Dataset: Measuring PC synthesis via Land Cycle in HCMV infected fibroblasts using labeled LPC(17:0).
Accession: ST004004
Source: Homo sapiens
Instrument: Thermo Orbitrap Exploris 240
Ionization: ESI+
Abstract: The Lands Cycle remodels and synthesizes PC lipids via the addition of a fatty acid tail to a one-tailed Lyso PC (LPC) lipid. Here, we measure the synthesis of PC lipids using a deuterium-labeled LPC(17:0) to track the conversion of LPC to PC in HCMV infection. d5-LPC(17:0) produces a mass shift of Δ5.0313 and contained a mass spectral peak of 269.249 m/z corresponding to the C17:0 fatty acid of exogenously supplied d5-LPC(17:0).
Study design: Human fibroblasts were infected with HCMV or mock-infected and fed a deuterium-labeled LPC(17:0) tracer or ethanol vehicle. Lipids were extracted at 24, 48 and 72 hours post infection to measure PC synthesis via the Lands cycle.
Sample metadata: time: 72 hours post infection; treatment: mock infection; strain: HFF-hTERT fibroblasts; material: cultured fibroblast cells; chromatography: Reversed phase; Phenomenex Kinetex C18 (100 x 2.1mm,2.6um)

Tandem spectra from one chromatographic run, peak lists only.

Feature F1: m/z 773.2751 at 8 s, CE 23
94.1150=63
125.0087=62
145.9900=63
221.0857=100
322.8081=70
449.6556=74
465.2894=59
651.3289=70
745.2585=69

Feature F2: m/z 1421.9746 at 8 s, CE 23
194.8637=7
227.7377=8
518.5200=8
1421.9744=100

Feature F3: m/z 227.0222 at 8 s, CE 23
99.9165=100
112.0550=70
145.9860=91
187.0549=91

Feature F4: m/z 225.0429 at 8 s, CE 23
52.9105=23
77.1062=23
83.0825=20
85.9431=22
197.1572=22
225.0431=100

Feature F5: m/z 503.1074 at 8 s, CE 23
149.0446=30
155.1310=19
160.8443=16
167.0553=36
168.1372=16
247.9822=18
281.0520=35
299.0613=100
317.7659=17
359.0280=28
415.0354=92
503.1078=22

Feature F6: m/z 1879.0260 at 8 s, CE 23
293.8090=77
294.4295=78
385.5515=83
525.9819=97
805.4251=100
952.1055=79

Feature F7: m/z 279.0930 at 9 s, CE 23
52.0384=15
90.9645=19
130.8558=18
217.8084=19
230.2755=16
279.0937=100

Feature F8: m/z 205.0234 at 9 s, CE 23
88.9783=22
136.8186=11
165.1021=11
176.9104=11
202.0657=24
205.0234=100

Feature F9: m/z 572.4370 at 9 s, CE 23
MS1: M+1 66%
64.0823=82
67.9173=78
73.9814=83
76.8891=79
158.0844=80
162.9529=76
173.9514=100
370.8006=86
555.4045=100

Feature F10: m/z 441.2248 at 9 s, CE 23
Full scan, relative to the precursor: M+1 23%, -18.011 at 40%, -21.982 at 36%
60.8954=89
169.2021=100
194.1358=79
215.0190=81
215.8292=88
401.4817=87

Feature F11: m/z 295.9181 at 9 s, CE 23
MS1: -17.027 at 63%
65.0272=100
159.8099=96
221.1883=97
251.2766=98
289.0989=98

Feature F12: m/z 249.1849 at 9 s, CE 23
66.5492=31
72.9167=30
77.5521=30
226.9226=35
249.1851=100
